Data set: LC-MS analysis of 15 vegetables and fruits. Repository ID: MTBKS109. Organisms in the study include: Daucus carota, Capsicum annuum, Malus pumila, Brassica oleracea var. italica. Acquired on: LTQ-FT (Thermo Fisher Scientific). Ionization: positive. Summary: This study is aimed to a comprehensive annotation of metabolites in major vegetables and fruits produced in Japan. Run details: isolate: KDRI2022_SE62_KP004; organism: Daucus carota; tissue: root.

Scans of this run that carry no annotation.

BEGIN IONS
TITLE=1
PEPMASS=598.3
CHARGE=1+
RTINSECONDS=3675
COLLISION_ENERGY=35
191.0 37
205.9 35
215.1 40
223.2 24
229.2 43
245.1 49
266.9 25
269.1 100
273.0 45
274.1 26
290.1 67
291.2 129
293.1 68
309.2 56
311.1 106
316.3 55
327.1 39
343.0 27
396.1 25
419.3 354
420.3 49
436.0 27
437.2 802
451.2 256
454.3 24
469.2 999
469.8 27
491.4 129
505.3 39
523.3 273
548.2 213
549.1 30
552.1 35
566.1 971
580.2 786
581.5 36
END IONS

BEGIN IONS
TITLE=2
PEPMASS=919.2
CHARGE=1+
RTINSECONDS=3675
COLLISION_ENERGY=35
287.1 999
END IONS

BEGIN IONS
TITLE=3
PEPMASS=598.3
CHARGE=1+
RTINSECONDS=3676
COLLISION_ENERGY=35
181.0 61
192.1 70
222.1 58
241.0 61
245.9 63
270.1 83
292.2 72
293.1 60
294.1 80
310.9 103
312.0 68
317.1 105
335.4 54
365.1 83
367.0 91
418.1 63
419.2 151
420.3 366
421.1 80
437.1 387
438.2 966
452.3 125
469.1 162
470.3 925
491.6 72
504.1 50
506.2 64
523.8 79
524.4 232
534.1 60
549.4 400
566.7 358
567.4 634
570.5 75
581.2 999
582.2 86
END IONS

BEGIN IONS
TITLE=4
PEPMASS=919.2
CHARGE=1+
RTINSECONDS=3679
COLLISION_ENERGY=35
287.0 999
END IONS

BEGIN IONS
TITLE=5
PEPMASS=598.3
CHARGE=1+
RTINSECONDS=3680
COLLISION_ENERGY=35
191.8 102
206.1 47
227.2 63
245.0 61
270.3 96
277.4 67
292.2 82
296.2 70
312.1 88
317.4 46
322.3 84
346.4 48
349.6 109
366.0 76
419.1 108
420.4 178
425.4 62
427.7 71
437.2 305
438.5 359
446.7 73
451.7 257
452.6 76
455.3 123
469.7 189
470.4 235
492.0 107
501.5 46
518.1 100
523.5 154
524.5 150
549.2 226
550.4 46
567.1 999
580.6 91
581.3 792
END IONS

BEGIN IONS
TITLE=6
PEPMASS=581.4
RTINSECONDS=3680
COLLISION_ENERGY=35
287.0 999
288.1 38
333.0 62
358.9 21
373.6 21
452.3 23
549.3 31
561.2 23
563.0 62
END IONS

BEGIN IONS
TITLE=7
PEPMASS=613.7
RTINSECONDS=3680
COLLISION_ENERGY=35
207.0 774
215.4 426
306.0 188
309.2 437
336.3 524
337.1 149
339.2 861
380.5 389
411.0 126
413.5 251
422.3 210
425.3 615
433.2 429
437.4 255
440.7 179
454.9 200
465.6 146
481.7 829
494.3 427
504.1 168
506.7 147
511.6 250
512.7 167
516.8 302
517.6 298
521.2 220
525.3 254
551.9 757
552.7 152
556.3 458
567.7 774
574.8 240
582.0 198
594.9 999
596.2 903
613.6 468
END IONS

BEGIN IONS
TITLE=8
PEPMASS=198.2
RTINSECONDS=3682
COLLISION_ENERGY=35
66.9 105
68.9 369
70.9 103
71.9 115
78.9 175
80.9 414
82.9 999
84.0 39
85.9 142
92.9 358
94.9 374
96.1 69
97.0 847
99.9 348
107.0 392
108.9 141
109.9 81
111.0 349
114.0 319
120.9 569
123.0 117
123.9 146
125.0 165
128.1 260
135.1 82
138.0 67
139.0 81
142.0 85
150.0 42
152.0 186
154.1 37
156.0 109
163.0 215
170.0 123
180.0 468
181.0 139
END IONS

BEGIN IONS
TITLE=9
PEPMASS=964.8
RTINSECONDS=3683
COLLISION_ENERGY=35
344.2 446
420.0 383
441.1 269
560.2 252
622.2 253
650.2 368
751.4 202
853.3 999
876.2 387
934.6 385
948.4 377
END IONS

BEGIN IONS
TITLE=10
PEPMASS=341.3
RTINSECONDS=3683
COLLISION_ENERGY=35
120.9 28
135.0 56
173.1 21
245.2 22
247.2 37
271.1 46
299.0 20
305.1 29
313.2 22
323.2 999
END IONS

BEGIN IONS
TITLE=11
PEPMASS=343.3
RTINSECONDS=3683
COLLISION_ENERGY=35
307.2 54
325.3 999
END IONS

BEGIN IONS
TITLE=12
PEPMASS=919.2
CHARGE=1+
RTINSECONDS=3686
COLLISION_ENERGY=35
287.0 999
288.1 219
END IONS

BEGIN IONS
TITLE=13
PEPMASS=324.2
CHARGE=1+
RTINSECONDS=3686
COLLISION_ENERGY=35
212.0 33
268.1 999
END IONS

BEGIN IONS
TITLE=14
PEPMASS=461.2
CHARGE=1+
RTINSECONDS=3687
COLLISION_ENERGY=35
291.2 315
323.2 999
442.9 29
END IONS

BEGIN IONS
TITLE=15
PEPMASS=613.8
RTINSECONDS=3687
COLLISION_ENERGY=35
291.0 266
306.0 174
325.5 260
337.0 105
349.1 87
353.5 133
366.0 105
367.3 140
371.1 70
376.4 238
397.1 139
403.9 197
409.3 174
413.1 461
448.9 93
452.1 252
461.5 231
481.3 94
489.5 93
493.3 145
495.2 53
514.5 369
536.1 116
538.9 64
539.5 343
558.1 374
559.6 122
567.8 274
571.8 453
577.4 593
581.2 134
595.3 999
596.4 876
598.1 66
604.4 116
END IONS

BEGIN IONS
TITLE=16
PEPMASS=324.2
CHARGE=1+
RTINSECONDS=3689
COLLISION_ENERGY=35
212.1 32
268.1 999
END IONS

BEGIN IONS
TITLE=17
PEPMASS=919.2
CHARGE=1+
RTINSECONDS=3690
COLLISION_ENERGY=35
287.0 999
288.1 264
END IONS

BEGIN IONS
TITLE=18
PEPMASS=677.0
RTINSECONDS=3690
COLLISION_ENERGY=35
210.1 185
217.1 120
272.1 174
291.1 140
390.2 265
400.5 101
411.3 69
467.1 313
483.2 192
497.1 171
512.3 72
519.0 42
528.2 142
529.3 353
557.4 204
567.3 193
601.3 148
602.4 79
615.3 256
630.3 48
631.2 431
635.8 89
641.2 174
649.6 537
658.9 999
660.5 179
668.2 409
END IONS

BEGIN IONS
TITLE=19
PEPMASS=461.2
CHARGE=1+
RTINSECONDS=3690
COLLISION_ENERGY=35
291.2 282
323.1 999
END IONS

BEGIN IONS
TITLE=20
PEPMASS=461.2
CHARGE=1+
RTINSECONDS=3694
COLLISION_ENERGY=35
291.1 235
323.1 999
END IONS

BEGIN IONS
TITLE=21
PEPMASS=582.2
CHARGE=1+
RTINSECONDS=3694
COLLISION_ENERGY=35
198.6 24
247.0 23
267.3 47
269.0 22
274.0 498
287.1 148
288.1 220
289.1 28
291.2 240
293.2 31
309.2 210
340.2 83
343.3 25
379.2 205
417.3 58
427.8 22
435.2 355
436.1 57
443.1 35
452.1 22
453.2 204
454.1 21
471.1 24
489.3 50
501.3 67
507.3 145
508.3 250
536.1 34
538.3 24
541.1 24
546.4 49
564.2 999
572.9 21
END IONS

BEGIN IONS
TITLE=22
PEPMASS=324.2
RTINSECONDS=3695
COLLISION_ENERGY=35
212.1 32
268.1 999
END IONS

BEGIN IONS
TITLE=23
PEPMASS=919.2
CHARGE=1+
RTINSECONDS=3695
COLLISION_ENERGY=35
287.0 999
288.1 240
END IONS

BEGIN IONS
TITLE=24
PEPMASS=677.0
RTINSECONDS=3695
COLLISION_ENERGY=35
251.3 185
336.2 158
355.1 185
380.2 105
404.5 157
414.1 415
420.8 201
421.4 257
477.0 408
481.0 257
530.5 171
533.7 977
541.1 122
544.9 193
593.4 235
602.2 108
603.1 58
605.0 999
608.7 214
619.3 189
624.3 98
627.7 953
630.4 105
636.0 463
640.3 114
658.4 599
660.2 74
END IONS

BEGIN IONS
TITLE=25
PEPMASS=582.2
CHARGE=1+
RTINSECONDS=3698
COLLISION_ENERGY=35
199.0 29
225.2 32
245.1 22
257.1 24
274.1 288
275.2 34
287.1 88
288.1 143
289.1 27
290.7 36
291.3 178
292.4 21
307.1 35
309.1 284
340.2 78
350.2 28
379.3 177
397.2 22
400.4 37
404.4 31
417.3 49
435.3 396
444.3 23
453.1 151
489.2 28
507.2 21
508.3 150
546.3 37
564.1 999
565.2 46
END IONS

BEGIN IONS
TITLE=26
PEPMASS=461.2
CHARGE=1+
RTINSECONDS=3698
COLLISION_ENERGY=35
291.1 83
292.2 231
323.2 382
324.2 999
444.1 27
END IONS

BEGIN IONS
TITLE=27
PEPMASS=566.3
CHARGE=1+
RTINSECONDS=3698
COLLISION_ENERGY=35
221.1 43
225.8 21
259.2 37
267.0 29
269.1 60
274.1 24
291.2 30
309.1 25
316.0 77
327.2 66
345.2 39
388.5 20
391.2 25
401.3 40
418.7 21
419.3 504
437.1 999
473.3 22
491.2 236
502.9 48
507.4 22
541.8 24
548.1 297
549.4 46
END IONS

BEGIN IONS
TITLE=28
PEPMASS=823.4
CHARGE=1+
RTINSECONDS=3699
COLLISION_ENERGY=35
293.1 155
300.6 294
347.1 999
606.9 432
681.9 117
703.6 385
746.2 469
767.0 184
779.7 559
805.1 862
END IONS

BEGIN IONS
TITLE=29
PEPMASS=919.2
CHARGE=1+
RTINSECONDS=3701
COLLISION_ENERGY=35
287.0 999
END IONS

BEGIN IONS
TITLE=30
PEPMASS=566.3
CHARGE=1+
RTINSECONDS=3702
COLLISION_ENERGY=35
226.0 28
258.9 28
267.1 23
269.1 34
275.1 32
290.3 30
298.2 24
316.2 108
334.2 55
344.2 72
401.3 56
419.3 672
437.1 999
473.2 26
491.2 295
530.2 25
547.6 32
548.2 201
549.4 24
END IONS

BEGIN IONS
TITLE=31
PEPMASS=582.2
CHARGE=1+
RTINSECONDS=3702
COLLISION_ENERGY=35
198.9 24
257.3 29
274.1 295
276.0 30
286.9 134
288.1 206
291.0 158
293.1 36
309.2 110
325.2 30
340.2 48
350.1 25
379.2 193
417.4 53
435.2 305
453.3 144
454.2 42
489.2 32
507.2 30
508.1 107
521.8 23
523.2 22
564.3 999
END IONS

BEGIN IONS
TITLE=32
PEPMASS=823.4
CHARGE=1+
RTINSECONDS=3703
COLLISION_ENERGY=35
287.1 610
465.3 654
552.5 289
642.7 802
667.3 783
673.2 326
776.5 999
777.1 742
781.9 579
787.4 411
805.2 487
805.9 289
END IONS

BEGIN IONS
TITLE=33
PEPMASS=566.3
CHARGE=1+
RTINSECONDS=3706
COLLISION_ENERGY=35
215.1 22
267.0 40
269.2 45
275.1 22
289.9 31
316.2 89
334.3 32
344.2 36
373.3 23
401.2 55
419.3 659
437.2 999
473.3 48
491.3 280
530.3 20
548.3 151
END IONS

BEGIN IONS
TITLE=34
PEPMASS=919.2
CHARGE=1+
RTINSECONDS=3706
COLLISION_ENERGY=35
287.1 999
END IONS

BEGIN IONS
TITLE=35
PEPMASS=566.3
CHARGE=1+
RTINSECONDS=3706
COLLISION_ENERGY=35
259.1 31
267.1 31
269.1 47
290.3 29
291.2 27
298.2 20
316.2 64
317.2 35
334.2 26
344.3 42
345.3 26
373.3 21
401.3 37
402.2 41
419.2 541
420.2 316
437.2 999
438.2 390
473.3 32
491.2 185
492.3 132
530.3 22
531.3 27
548.2 169
549.2 116
END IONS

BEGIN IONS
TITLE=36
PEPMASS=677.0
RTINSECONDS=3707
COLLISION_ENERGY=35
259.4 500
330.2 298
385.9 493
393.5 464
401.3 508
405.3 225
421.2 437
444.3 502
453.1 116
487.2 473
505.0 134
516.3 999
540.4 299
551.4 529
553.0 503
554.1 870
559.1 445
566.2 708
575.6 379
595.2 299
612.0 262
618.0 850
629.8 250
631.0 378
633.7 323
638.7 799
648.1 430
658.1 896
658.9 596
659.7 356
664.0 668
END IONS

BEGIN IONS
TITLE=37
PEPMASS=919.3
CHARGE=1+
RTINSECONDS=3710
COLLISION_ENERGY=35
287.0 999
END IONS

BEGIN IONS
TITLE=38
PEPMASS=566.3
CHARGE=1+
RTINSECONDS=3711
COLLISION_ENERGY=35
245.1 21
267.1 27
269.1 46
290.1 37
316.1 66
317.1 54
334.2 20
344.3 42
345.3 23
388.3 26
401.2 47
402.3 26
419.2 605
420.2 319
437.1 999
438.2 406
473.3 43
474.3 21
491.2 213
492.3 126
548.2 165
549.2 93
END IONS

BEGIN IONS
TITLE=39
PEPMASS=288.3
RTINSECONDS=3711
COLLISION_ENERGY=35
83.8 117
102.0 458
118.0 23
120.0 904
169.8 23
212.2 22
214.2 999
215.1 22
239.0 30
242.1 55
246.1 25
251.8 33
258.5 21
260.2 21
268.1 28
270.1 310
271.1 63
288.3 146
END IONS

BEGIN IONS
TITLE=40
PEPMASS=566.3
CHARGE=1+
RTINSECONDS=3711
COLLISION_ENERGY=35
223.0 32
255.1 27
257.0 33
259.1 61
289.9 41
291.2 42
292.1 48
292.9 29
300.0 27
316.2 29
317.2 76
318.1 45
321.3 32
334.2 34
388.4 39
397.2 29
402.2 52
403.3 34
419.4 232
420.2 533
421.3 596
437.3 417
438.2 999
439.2 831
474.3 50
475.4 32
477.7 59
486.5 30
491.4 40
492.2 214
493.3 163
504.4 33
549.4 278
550.2 194
551.3 63
558.2 32
END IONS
